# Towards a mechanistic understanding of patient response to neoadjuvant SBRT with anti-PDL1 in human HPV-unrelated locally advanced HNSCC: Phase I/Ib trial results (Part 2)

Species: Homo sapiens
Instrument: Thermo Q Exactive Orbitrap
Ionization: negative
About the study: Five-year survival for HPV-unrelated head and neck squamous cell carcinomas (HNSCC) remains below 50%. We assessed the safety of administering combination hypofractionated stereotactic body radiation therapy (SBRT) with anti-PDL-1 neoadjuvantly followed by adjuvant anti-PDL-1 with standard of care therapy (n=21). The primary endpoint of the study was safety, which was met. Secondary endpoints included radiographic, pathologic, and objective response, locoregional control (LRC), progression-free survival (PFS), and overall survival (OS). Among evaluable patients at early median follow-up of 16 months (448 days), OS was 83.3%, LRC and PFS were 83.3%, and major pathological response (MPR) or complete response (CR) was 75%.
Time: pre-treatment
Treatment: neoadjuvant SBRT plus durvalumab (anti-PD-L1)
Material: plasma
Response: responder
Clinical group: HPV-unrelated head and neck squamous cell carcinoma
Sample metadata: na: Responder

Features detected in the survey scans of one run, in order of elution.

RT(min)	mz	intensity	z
0.05	76.011	4.9e3	-
0.05	138.055	4.0e3	-
0.06	118.925	3.2e4	-
0.06	136.897	6.7e3	-
0.06	130.058	5.8e3	-
0.06	227.830	5.6e3	-
0.06	184.915	4.2e3	-
0.08	116.971	4.6e3	-
0.08	172.105	3.9e3	-
0.10	131.035	1.3e4	-
0.10	434.724	4.4e3	-
0.11	118.925	2.5e4	-
0.11	274.972	5.1e3	-
0.11	105.959	4.3e3	-
0.11	164.956	4.2e3	-
0.11	170.081	5.5e3	-
0.11	289.937	4.7e3	-
0.12	153.055	4.8e3	-
0.12	231.123	4.3e3	-
0.12	96.031	4.0e3	-
0.13	180.972	4.4e3	-
0.14	238.954	5.0e3	-
0.15	197.807	6.5e4	-
0.15	195.810	5.1e4	-
0.15	199.804	2.7e4	-
0.15	240.910	1.1e4	-
0.15	193.951	9.1e3	-
0.15	202.949	6.3e3	-
0.15	189.931	6.2e3	-
0.15	179.935	4.8e3	-
0.15	126.944	4.3e3	-
0.15	189.966	4.3e3	-
0.15	146.937	2.5e4	-
0.15	218.959	2.0e4	-
0.15	174.968	1.2e4	-
0.15	145.941	9.7e3	-
0.15	235.962	8.9e3	-
0.15	153.867	5.7e3	-
0.15	207.931	5.4e3	-
0.15	191.946	4.9e3	-
0.15	162.838	4.8e3	-
0.15	217.962	4.6e3	-
0.15	109.022	3.6e3	-
0.16	255.822	1.2e4	-
0.16	257.819	1.1e4	-
0.16	207.967	8.2e3	-
0.16	102.947	5.7e3	-
0.16	161.979	4.2e3	-
0.17	232.975	1.6e4	-
0.17	131.035	1.2e4	-
0.17	293.943	7.5e3	-
0.17	249.978	6.9e3	-
0.17	203.946	6.0e3	-
0.18	221.946	9.2e3	-
0.18	272.899	7.4e3	-
0.20	79.016	6.9e3	-
0.20	121.014	6.6e3	-
0.20	145.014	8.0e3	-
0.20	144.019	7.8e3	-
0.20	106.003	7.4e3	-
0.20	163.025	5.6e3	-
0.20	83.995	4.8e3	-
0.22	167.056	9.6e3	-
0.22	126.934	5.4e3	-
0.22	152.885	4.9e3	-
0.22	83.049	4.6e3	-
0.23	133.014	6.7e3	-
0.23	119.033	5.4e3	-
0.23	123.007	5.1e3	-
0.24	151.039	6.2e3	-
0.24	196.905	4.5e3	-
0.25	129.018	6.4e3	-
0.25	151.014	6.1e3	-
0.25	129.988	5.1e3	-
0.25	151.951	4.9e3	-
0.25	130.086	4.3e3	-
0.26	142.040	5.3e3	-
0.26	161.979	5.1e3	-
0.26	295.889	4.6e3	-
0.27	92.927	8.7e3	-
0.27	146.071	6.2e3	-
0.27	83.012	4.5e3	-
0.27	147.055	4.1e3	-
0.28	130.013	6.9e3	-
0.28	115.002	5.9e3	-
0.28	112.026	5.1e3	-
0.28	75.027	5.0e3	-
0.29	131.035	1.4e4	-
0.29	148.014	4.5e3	-
0.30	117.044	5.1e3	-
0.30	83.995	4.4e3	-
0.31	166.025	5.3e3	-
0.33	147.963	9.9e3	-
0.33	92.927	7.6e3	-
0.33	190.887	5.6e3	-
0.34	159.014	9.5e3	-
0.34	203.982	4.9e3	-
0.35	172.993	1.1e5	-
0.35	159.978	1.7e4	-
0.35	218.982	1.7e4	-
0.35	148.948	1.2e4	-
0.35	180.939	1.1e4	-
0.35	157.011	8.1e3	-
0.35	140.001	6.8e3	-
0.35	138.889	6.1e3	-
0.35	154.050	5.3e3	-
0.35	213.149	5.2e3	-
0.35	130.058	5.2e3	-
0.35	121.941	8.9e3	-
0.35	153.867	6.3e3	-
0.35	108.027	5.8e3	-
0.35	119.033	5.2e3	-
0.36	192.964	1.9e4	-
0.36	208.960	1.6e4	-
0.36	270.975	8.2e3	-
0.36	336.902	5.6e3	-
0.36	162.954	5.6e3	-
0.36	109.998	5.4e3	-
0.36	154.013	4.9e3	-
0.37	178.942	3.1e4	-
0.37	246.886	1.3e4	-
0.37	204.966	1.0e4	-
0.37	176.969	8.2e3	-
0.37	248.924	7.2e3	-
0.37	260.941	6.7e3	-
0.37	97.028	5.2e3	-
0.37	123.007	4.9e3	-
0.37	232.997	4.8e3	-
0.37	150.001	4.4e3	-
0.38	217.002	1.7e5	1
0.38	158.977	1.4e5	-
0.38	164.926	7.9e4	-
0.38	187.009	6.1e4	-
0.38	130.982	4.2e4	1
0.38	136.931	3.7e4	-
0.38	242.943	3.2e4	-
0.38	91.930	2.9e4	-
0.38	178.948	2.6e4	-
0.38	118.925	2.4e4	-
0.38	166.923	2.4e4	-
0.38	256.959	2.3e4	-
0.38	162.967	1.8e4	-
0.38	318.929	1.7e4	-
0.38	304.914	1.7e4	-
0.38	276.919	1.6e4	-
0.38	138.928	1.5e4	-
0.38	173.994	1.4e4	-
0.38	290.935	9.8e3	-
0.38	332.945	8.9e3	-
0.38	171.955	7.6e3	-
0.38	90.922	7.1e3	-
0.38	322.887	6.9e3	-
0.38	295.889	6.9e3	-
0.38	226.965	6.2e3	-
0.38	282.936	6.2e3	-
0.38	126.943	5.4e3	-
0.38	116.948	5.2e3	-
0.38	272.899	4.5e3	-
0.38	124.954	4.3e3	-
0.39	144.998	2.4e4	-
0.39	131.035	1.2e4	-
0.39	191.946	9.6e3	-
0.39	288.936	9.0e3	-
0.39	302.952	6.5e3	-
0.39	196.905	6.4e3	-
0.39	222.976	6.2e3	-
0.39	167.056	5.4e3	-
0.39	201.025	2.8e4	-
0.39	257.925	5.9e3	-
0.40	207.967	7.0e3	-
0.40	151.039	6.7e3	-
0.40	260.902	6.5e3	-
0.40	101.974	5.2e3	-
0.40	172.885	4.8e3	-
0.40	129.988	3.8e3	-
0.41	92.927	1.2e4	-
0.41	79.016	7.3e3	-
0.41	106.003	6.2e3	-
0.41	148.014	5.6e3	-
0.41	115.002	5.2e3	-
0.41	116.042	5.0e3	-
0.42	83.995	6.2e3	-
0.42	154.946	5.8e3	-
0.42	151.025	5.6e3	-
0.43	243.909	1.6e4	-
0.43	323.884	6.6e3	-
0.43	151.951	5.8e3	-
0.45	234.975	4.6e4	-
0.45	197.903	7.2e3	-
0.45	148.938	6.0e3	-
0.45	95.979	5.9e3	-
0.45	232.997	5.4e3	-
0.46	148.918	1.7e4	-
0.46	99.007	1.3e4	-
0.46	147.920	1.1e4	-
0.46	161.947	6.7e3	-
0.46	139.039	4.8e3	-
0.50	109.998	7.3e3	-
0.50	187.987	6.5e3	-
0.50	232.921	6.4e3	-
0.50	249.978	5.6e3	-
0.50	88.039	5.3e3	-
0.50	121.014	4.6e3	-
0.50	115.002	4.5e3	-
0.50	236.971	1.7e4	-
0.50	163.839	1.5e4	-
0.50	165.836	1.4e4	-
0.50	97.028	6.7e3	-
0.50	144.029	5.8e3	-
0.50	261.914	5.7e3	-
0.50	142.040	4.7e3	-
0.50	126.943	4.2e3	-
0.51	149.936	6.1e4	-
0.51	146.922	4.5e4	-
0.51	177.967	4.4e4	-
0.51	193.926	4.2e4	-
0.51	207.941	3.4e4	-
0.51	192.928	3.4e4	-
0.51	220.959	2.9e4	-
0.51	208.939	1.7e4	-
0.51	194.923	1.5e4	-
0.51	222.955	1.2e4	-
0.51	136.893	8.1e3	-
0.51	128.958	7.5e3	-
0.51	165.930	7.3e3	-
0.51	120.923	6.2e3	-
0.51	109.014	5.8e3	-
0.51	108.027	5.2e3	-
0.51	162.954	5.1e3	-
0.51	140.070	5.0e3	-
0.51	153.922	4.5e3	-
0.51	166.025	4.4e3	-
0.52	235.973	4.3e4	-
0.52	163.951	4.1e4	-
0.52	176.949	1.0e4	-
0.52	207.105	4.3e3	-
0.53	89.924	1.1e4	-
0.54	314.927	7.3e4	-
0.54	463.921	6.7e4	-
0.54	460.923	3.7e4	-
0.55	218.015	1.4e5	-
0.55	145.941	1.0e5	-
0.55	259.007	9.5e4	-
0.55	100.932	5.1e4	-
0.55	320.062	2.1e4	-
0.55	652.975	6.9e4	-
0.55	247.942	6.1e4	-
0.56	688.907	6.5e4	-
0.56	231.959	6.5e4	-
0.56	132.959	4.7e4	-
0.56	256.939	4.1e4	-
0.56	598.045	3.5e4	-
0.57	334.955	6.6e4	-
0.57	878.937	5.4e4	-
0.57	335.953	3.5e4	-
0.58	116.948	2.1e5	-
0.58	158.959	1.9e5	-
0.58	304.960	1.9e5	-
0.58	303.952	1.8e5	-
0.58	426.962	1.8e5	-
0.58	159.956	1.7e5	-
0.58	160.938	1.5e5	-
0.58	161.936	1.5e5	-
0.58	879.937	1.3e5	-
0.58	131.961	1.0e5	-
0.58	71.012	8.4e4	-
0.59	145.966	1.5e5	-
0.59	354.994	1.4e5	-
0.59	168.910	2.1e5	-
0.59	114.932	2.1e5	-
0.59	880.935	1.7e5	-
0.59	103.919	1.4e5	-
0.59	130.963	1.4e5	-
0.59	684.904	1.2e5	-
0.59	140.964	6.8e4	-
0.60	341.898	2.0e5	-
0.60	290.992	1.7e5	-
0.60	290.983	1.5e5	-
0.60	145.013	2.1e5	-
0.60	95.506	1.7e5	-
0.60	433.962	1.6e5	-
0.60	860.965	1.3e5	-
0.60	88.953	9.5e4	-
0.61	115.002	9.2e4	-
0.61	152.916	1.7e5	-
0.61	254.981	1.3e5	-
0.61	90.008	1.2e5	-
0.62	156.980	1.5e5	-
0.62	125.023	9.3e4	-
0.62	88.986	9.2e4	-
0.62	125.008	1.3e5	-
0.63	136.050	1.6e5	-
0.63	98.972	1.1e5	-
0.63	187.876	1.7e5	-
0.63	100.003	6.4e4	-
0.64	84.008	1.3e5	-
0.64	102.018	6.7e4	-
0.64	125.034	1.3e5	-
0.65	103.951	1.8e5	-
0.65	111.019	1.3e5	-
0.65	244.897	1.1e5	-
0.65	96.008	1.0e5	-
0.66	336.947	2.1e5	-
0.66	249.035	2.0e5	-
0.66	254.944	1.9e5	-
0.66	488.927	1.9e5	-
0.66	282.958	1.8e5	-
0.66	200.972	1.8e5	-
0.66	145.998	1.6e5	-
0.66	322.931	1.1e5	-
0.66	389.005	1.0e5	-
0.66	307.002	1.0e5	-
0.66	116.034	1.0e5	-
0.66	306.919	7.8e4	-
0.66	200.053	2.1e5	-
0.66	484.940	1.9e5	-
0.66	432.965	1.8e5	-
0.66	362.992	1.6e5	-
0.66	418.950	1.5e5	-
0.66	107.024	1.5e5	-
0.66	131.045	1.4e5	-
0.66	183.015	1.3e5	-
0.66	353.010	1.2e5	-
0.66	295.052	1.2e5	-
0.66	334.049	1.0e5	-
0.66	364.961	1.0e5	-
0.66	388.922	8.9e4	-
0.66	140.045	5.5e4	-
0.66	548.980	4.8e4	-
0.67	127.995	1.9e5	-
0.67	91.029	1.9e5	-
0.67	377.008	1.8e5	-
0.67	261.059	1.8e5	-
0.67	153.016	1.6e5	-
0.67	384.974	1.5e5	-
0.67	99.005	1.3e5	-
0.67	234.983	1.1e5	-
0.67	155.001	1.0e5	-
0.67	316.986	9.0e4	-
0.67	402.037	8.4e4	-
0.67	466.976	8.4e4	-
0.67	148.050	8.0e4	-
0.68	178.050	2.1e5	-
0.68	159.065	2.0e5	-
0.68	353.083	1.9e5	-
0.68	367.098	1.8e5	-
0.68	455.809	1.7e5	-
0.68	185.081	1.5e5	-
0.68	262.069	1.4e5	-
0.68	181.050	1.3e5	-
0.68	173.081	1.0e5	-
0.68	157.086	1.0e5	-
0.68	500.881	9.2e4	-
0.68	848.752	9.1e4	-
0.69	187.097	1.9e5	-
0.69	73.028	1.8e5	-
0.69	135.030	1.8e5	-
0.69	502.861	1.7e5	-
0.69	476.837	1.4e5	-
0.69	594.749	1.3e5	-
0.69	710.739	1.3e5	-
0.69	144.011	1.3e5	-
0.69	181.036	1.2e5	-
0.69	608.764	1.2e5	-
0.69	255.233	1.1e5	-
0.69	217.107	1.0e5	-
0.69	128.070	8.8e4	-
0.69	732.720	8.6e4	-
0.69	339.067	8.6e4	-
0.69	266.062	8.5e4	-
0.69	248.054	8.2e4	-
0.69	844.754	7.9e4	-
0.69	785.738	1.5e5	-
0.69	130.943	1.3e5	-
0.69	816.724	1.0e5	-
0.69	280.077	7.5e4	-
0.70	100.932	2.0e5	-
0.70	948.739	1.5e5	-
0.70	934.725	1.5e5	-
0.70	838.706	1.3e5	-
0.70	771.721	8.5e4	-
0.70	920.709	9.7e4	-
0.70	430.969	8.8e4	-
0.70	156.027	6.7e4	-
0.70	170.042	5.3e4	-
0.70	362.982	5.2e4	-
0.70	328.943	4.1e4	-
0.70	268.960	4.0e4	-
0.70	457.018	3.5e4	-
0.70	350.963	3.5e4	-
0.70	552.035	3.5e4	-
0.70	760.689	3.4e4	-
0.70	185.017	2.6e4	-
0.71	113.023	2.1e5	-
0.71	594.975	3.2e4	-
0.72	701.023	1.4e5	1
0.72	633.035	1.0e5	-
0.72	851.014	4.0e4	-
0.72	485.003	3.9e4	-
0.72	525.005	3.6e4	-
